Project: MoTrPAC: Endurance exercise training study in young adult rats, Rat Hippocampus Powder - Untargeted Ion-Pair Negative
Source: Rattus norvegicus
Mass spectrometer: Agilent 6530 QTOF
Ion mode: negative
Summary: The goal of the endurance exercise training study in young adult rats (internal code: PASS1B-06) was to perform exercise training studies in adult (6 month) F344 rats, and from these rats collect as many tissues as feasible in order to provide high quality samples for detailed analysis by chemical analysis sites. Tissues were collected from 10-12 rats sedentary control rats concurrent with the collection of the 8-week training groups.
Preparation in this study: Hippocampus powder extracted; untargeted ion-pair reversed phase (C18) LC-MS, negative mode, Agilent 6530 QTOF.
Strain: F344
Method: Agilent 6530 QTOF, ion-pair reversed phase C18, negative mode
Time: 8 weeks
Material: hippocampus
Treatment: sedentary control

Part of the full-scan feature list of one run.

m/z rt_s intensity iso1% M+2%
1133.763 413 2.1e3 113 -
1092.256 413 1.9e3 79 -
739.039 413 1.7e3 - -
741.040 413 1.7e3 - -
666.076 413 1.7e3 - -
1141.756 413 1.4e3 141 -
738.038 413 1.3e3 - -
1122.772 414 3.7e3 95 -
129.020 414 2.8e3 - -
254.079 414 2.6e3 - -
288.066 414 2.5e3 - -
1084.777 414 2.5e3 111 -
228.100 414 2.0e3 - -
325.991 414 1.7e3 - -
1181.773 414 1.6e3 - -
1095.765 414 1.4e3 72 -
1179.266 414 1.4e3 81 -
1191.253 414 1.4e3 - -
350.041 414 1.2e3 - -
1153.247 414 1.2e3 - -
737.039 414 1.1e3 - -
166.019 415 4.4e3 - -
1040.203 415 3.2e3 40 -
508.101 415 2.7e3 - -
128.035 415 2.4e3 - -
653.120 415 1.8e3 - -
1152.756 415 1.8e3 - -
667.080 415 1.8e3 - -
273.092 415 1.7e3 - -
1130.278 415 1.6e3 - -
1018.225 415 1.5e3 61 -
1066.730 415 1.3e3 - -
495.083 415 1.1e3 - -
177.034 415 1.1e3 - -
711.136 415 1.1e3 - -
520.093 415 1.1e3 - -
1168.159 415 1.0e3 - -
671.077 416 4.3e3 - -
406.002 416 3.7e3 36 -
1037.199 416 3.4e3 49 28
653.113 416 2.6e3 - -
1189.757 416 1.8e3 97 -
1134.765 416 1.6e3 - -
330.058 416 1.3e3 - -
458.063 416 1.1e3 - -
1104.237 416 1.1e3 129 -
941.130 417 4.0e3 30 -
805.140 417 2.8e3 45 -
1070.179 417 2.8e3 47 -
1140.770 417 2.6e3 97 -
1054.216 417 2.4e3 - -
473.988 417 2.0e3 - -
629.114 417 2.0e3 - -
210.911 417 1.8e3 - -
300.049 417 1.7e3 - -
746.039 417 1.4e3 - -
1132.116 417 1.3e3 - -
361.997 417 1.3e3 - -
552.043 418 4.1e3 - -
612.064 418 4.0e3 - -
1188.195 418 2.4e3 - -
360.087 418 2.3e3 - -
936.198 418 2.1e3 - -
448.112 418 1.8e3 - -
875.093 418 1.6e3 69 -
963.114 418 1.6e3 - -
634.046 418 1.5e3 - -
617.174 418 1.3e3 - -
1110.137 418 1.3e3 - -
628.029 418 1.2e3 - -
897.075 419 4.2e3 30 -
1031.988 419 3.5e3 - -
749.088 419 3.1e3 30 -
1092.169 419 2.8e3 - -
730.111 419 2.6e3 42 -
316.097 419 2.5e3 - -
753.181 419 2.3e3 - -
667.129 419 2.1e3 - -
1134.120 419 1.6e3 64 -
957.098 419 1.4e3 - -
1016.090 419 1.3e3 - -
1064.183 419 1.3e3 - -
903.091 420 3.8e3 27 -
456.018 420 3.7e3 - -
1098.181 420 3.2e3 47 -
785.083 420 3.2e3 - -
882.113 420 2.4e3 - -
680.001 420 2.3e3 - -
791.099 420 2.1e3 - -
270.932 420 1.8e3 - -
979.083 420 1.8e3 - -
1059.175 420 1.7e3 - -
889.075 420 1.7e3 - -
1084.163 420 1.6e3 - -
813.975 420 1.6e3 - -
853.077 420 1.4e3 - -
338.067 420 1.4e3 - -
987.192 420 1.4e3 - -
937.031 420 1.3e3 - -
244.961 420 1.2e3 - -
732.023 420 1.0e3 - -
865.162 421 4.6e3 35 -
568.010 421 4.2e3 - -
686.019 421 3.9e3 - -
446.097 421 3.4e3 - -
999.146 421 3.1e3 96 -
887.146 421 3.0e3 - -
498.057 421 2.8e3 - -
538.025 421 2.5e3 - -
672.004 421 2.3e3 - -
1114.149 421 2.1e3 - -
803.056 421 2.0e3 - -
883.060 421 2.0e3 - -
1001.067 421 2.0e3 - -
442.052 421 1.9e3 - -
1196.160 421 1.6e3 53 -
656.052 421 1.5e3 - -
919.055 421 1.5e3 - -
861.078 421 1.5e3 - -
1075.108 421 1.4e3 - -
995.051 421 1.3e3 - -
1190.139 421 1.3e3 - -
993.110 421 1.2e3 - -
611.146 421 1.2e3 - -
304.981 421 1.0e3 - -
755.101 422 3.1e3 - -
1015.089 422 3.1e3 - -
96.970 422 2.9e3 - -
903.099 422 2.9e3 36 -
805.981 422 2.3e3 - -
1031.052 422 2.0e3 - -
1133.118 422 1.9e3 - -
1037.072 422 1.8e3 56 -
1129.029 422 1.6e3 - -
807.060 422 1.3e3 - -
701.985 422 1.3e3 - -
1091.076 422 1.2e3 - -
1119.095 422 1.2e3 - -
486.048 422 1.2e3 - -
679.105 422 1.2e3 - -
864.080 422 1.1e3 - -
941.040 422 1.0e3 - -
530.080 422 1.0e3 - -
1111.139 422 1.0e3 - -
589.992 423 3.0e3 - -
550.113 423 2.1e3 - -
596.014 423 2.0e3 - -
804.047 423 1.8e3 69 -
560.008 423 1.8e3 - -
708.011 423 1.5e3 - -
1059.057 423 1.4e3 - -
1021.119 423 1.3e3 - -
931.998 423 1.3e3 - -
1135.047 423 1.3e3 - -
1155.095 423 1.3e3 - -
790.029 423 1.3e3 - -
490.930 423 1.1e3 - -
841.986 423 1.1e3 - -
953.975 423 1.1e3 - -
665.985 423 1.0e3 - -
1171.043 423 1.0e3 - -
826.033 423 9.9e2 - -
692.053 424 2.0e3 - -
222.979 424 1.2e3 - -
512.915 425 1.1e3 - -
1037.932 425 1.1e3 - -
580.061 425 1.1e3 - -
496.961 426 1.5e3 - -
474.982 426 1.3e3 - -
448.018 426 1.2e3 - -
672.258 428 1.8e3 - -
347.103 429 4.7e3 - -
914.101 429 3.2e3 35 19
991.163 429 2.4e3 - -
783.062 429 2.0e3 - -
341.004 429 1.9e3 - -
459.031 429 1.9e3 - -
1032.190 429 1.9e3 - -
930.058 429 1.8e3 - -
856.098 429 1.8e3 - -
985.139 429 1.2e3 - -
468.129 430 4.1e3 - -
328.937 430 3.2e3 - -
110.986 430 2.8e3 - -
894.050 430 2.5e3 - -
818.057 430 2.1e3 51 -
1086.135 430 1.7e3 - -
178.885 430 1.7e3 - -
1071.631 430 1.4e3 85 -
908.074 430 1.4e3 - -
812.043 430 1.3e3 - -
842.073 430 1.1e3 - -
698.078 431 4.6e3 - -
576.030 431 3.4e3 - -
832.101 431 3.2e3 34 -
864.124 431 2.5e3 34 -
906.135 431 2.5e3 46 -
652.047 431 2.3e3 - -
1131.235 431 1.4e3 - -
1131.618 431 1.2e3 - -
603.048 431 1.2e3 - -
798.021 431 1.0e3 - -
601.078 432 3.1e3 42 -
982.147 432 2.4e3 - -
951.607 432 1.2e3 - -
655.994 432 1.2e3 - -
408.013 432 1.1e3 - -
1012.631 433 2.8e3 101 -
1064.626 433 2.0e3 90 -
700.074 433 1.7e3 - -
319.044 433 1.2e3 - -
962.595 433 1.1e3 - -
720.052 434 3.9e3 36 37
1015.635 434 3.1e3 97 -
982.154 434 2.5e3 - -
954.613 434 2.5e3 60 -
820.089 434 2.1e3 - -
699.080 434 1.2e3 - -
1023.620 434 1.2e3 - -
1072.621 434 1.1e3 - -
660.011 434 1.1e3 - -
638.024 435 3.3e3 - -
578.025 435 2.0e3 - -
809.153 435 1.4e3 - -
1114.113 435 1.3e3 - -
1087.135 435 1.2e3 - -
674.334 435 1.1e3 69 -
726.041 436 2.2e3 - -
802.025 436 2.0e3 - -
747.079 437 4.0e3 33 -
952.138 437 1.7e3 43 -
508.107 437 1.6e3 - -
563.038 437 1.5e3 - -
826.105 437 1.3e3 - -
1177.157 438 1.4e3 94 -
1041.066 438 1.0e3 - -
766.084 438 1.0e3 - -
259.022 439 3.5e3 - -
1029.113 439 2.4e3 48 -
1105.108 439 2.2e3 53 -
966.094 439 1.7e3 - -
960.080 439 1.6e3 - -
566.105 439 1.6e3 - -
982.021 439 1.5e3 - -
823.627 439 1.3e3 - -
1111.114 439 1.2e3 - -
1141.109 439 1.1e3 - -
1092.107 439 1.1e3 - -
604.055 440 3.0e3 - -
61.990 440 2.9e3 - -
1127.092 440 2.5e3 58 -
1023.101 440 2.4e3 - -
420.018 440 1.5e3 - -
1042.088 440 1.0e3 - -
519.052 441 1.9e3 - -
629.128 441 1.9e3 - -
1108.117 441 1.3e3 - -
502.015 441 1.2e3 - -
949.088 441 1.1e3 - -
927.106 441 1.1e3 - -
667.078 442 2.2e3 - -
426.031 442 1.7e3 - -
358.946 442 1.5e3 - -
1064.066 442 1.4e3 - -
587.004 442 1.4e3 - -
508.032 443 1.7e3 - -
498.984 443 1.3e3 - -
173.010 443 1.2e3 - -
520.993 443 1.1e3 - -
115.922 444 1.1e3 - -
422.998 445 2.5e3 - -
99.926 445 1.1e3 - -
505.000 446 1.9e3 - -
490.995 447 1.3e3 - -
956.973 447 1.2e3 - -
456.994 447 1.0e3 - -
574.045 448 1.6e3 - -
914.103 448 1.6e3 - -
763.021 448 1.1e3 - -
552.064 449 2.3e3 27 -
524.986 449 1.1e3 - -
481.008 450 3.3e3 - -
103.004 450 2.0e3 - -
1024.006 450 1.8e3 36 -
711.030 450 1.3e3 - -
733.011 450 1.3e3 - -
584.984 450 1.0e3 - -
229.012 451 3.3e3 - -
606.997 451 2.0e3 - -
600.976 451 1.6e3 - -
464.998 451 1.0e3 - -
459.031 452 2.8e3 - -
350.109 452 1.8e3 - -
580.126 452 1.6e3 - -
628.983 452 1.3e3 - -
502.995 452 1.2e3 - -
550.110 453 1.2e3 - -
630.982 453 1.2e3 - -
87.009 453 1.1e3 - -
957.965 453 1.1e3 - -
489.041 455 2.9e3 - -
132.924 455 1.5e3 - -
473.030 455 1.2e3 - -
217.003 455 1.1e3 - -
1040.041 455 1.0e3 - -
511.021 455 2.2e3 - -
490.987 455 1.4e3 - -
572.990 455 1.4e3 - -
221.030 455 1.3e3 - -
533.002 455 1.1e3 - -
346.296 455 1.1e3 - -
381.010 455 1.1e3 - -
59.015 456 2.4e3 - -
497.003 456 1.7e3 - -
579.002 456 1.4e3 - -
741.040 456 1.2e3 - -
654.989 456 1.1e3 - -
116.929 457 3.4e3 - -
1037.932 458 1.5e3 58 -
587.005 458 1.4e3 - -
214.182 458 1.4e3 - -
374.993 458 1.4e3 - -
115.921 458 1.2e3 - -
456.997 458 1.1e3 - -
415.003 458 1.0e3 - -
130.945 459 4.1e3 17 -
463.012 459 1.7e3 - -
580.988 459 1.3e3 - -
454.173 459 1.2e3 - -
469.030 459 1.2e3 - -
372.170 459 1.0e3 - -
400.080 460 4.3e3 - -
608.116 460 3.3e3 30 -
505.002 460 2.7e3 - -
630.099 460 2.2e3 - -
564.085 460 1.8e3 - -
622.118 460 1.6e3 - -
580.053 460 1.2e3 - -
482.082 461 3.5e3 - -
325.015 461 2.3e3 - -
704.117 461 2.0e3 - -
682.136 461 1.9e3 - -
476.069 461 1.9e3 - -
779.186 461 1.7e3 - -
463.073 461 1.6e3 - -
478.022 461 1.5e3 - -
119.947 461 1.4e3 - -
801.166 461 1.1e3 - -
141.017 461 1.1e3 - -
438.994 462 2.3e3 - -
422.999 462 2.3e3 - -
682.088 462 2.0e3 - -
445.011 462 1.8e3 - -
780.062 462 1.2e3 - -
566.093 462 1.0e3 - -
578.193 462 9.9e2 - -
363.008 463 2.6e3 - -
520.997 463 2.2e3 - -
585.042 463 2.1e3 - -
920.137 463 1.9e3 49 -
942.119 463 1.8e3 - -
603.000 463 1.5e3 - -
607.021 463 1.4e3 56 -
303.032 463 1.3e3 - -
541.034 464 3.1e3 - -
563.014 464 2.3e3 - -
1051.949 464 2.0e3 - -
801.063 464 1.9e3 - -
823.042 464 1.7e3 - -
1015.026 464 1.5e3 - -
548.972 464 1.3e3 - -
472.983 464 1.2e3 - -
496.191 464 1.2e3 - -
358.946 464 1.1e3 - -
852.087 464 1.0e3 - -
570.078 465 2.9e3 37 -
733.013 465 2.1e3 - -
924.992 465 1.9e3 - -
993.045 465 1.7e3 - -
830.109 465 1.4e3 - -
852.973 465 1.3e3 - -
1073.006 465 1.2e3 - -
740.073 465 1.1e3 - -
494.966 465 1.0e3 - -
762.941 465 1.0e3 - -
96.970 466 3.3e3 - -
642.985 466 2.6e3 - -
834.964 466 1.9e3 - -
78.960 466 1.7e3 - -
570.958 466 1.4e3 - -
480.926 466 1.3e3 - -
744.936 466 1.3e3 - -
1004.962 466 1.2e3 - -
1089.992 466 1.1e3 - -
512.970 466 1.1e3 - -
1094.996 466 1.0e3 - -
268.916 467 4.3e3 - -
360.972 467 4.1e3 - -
711.032 467 3.8e3 - -
168.991 467 3.7e3 - -
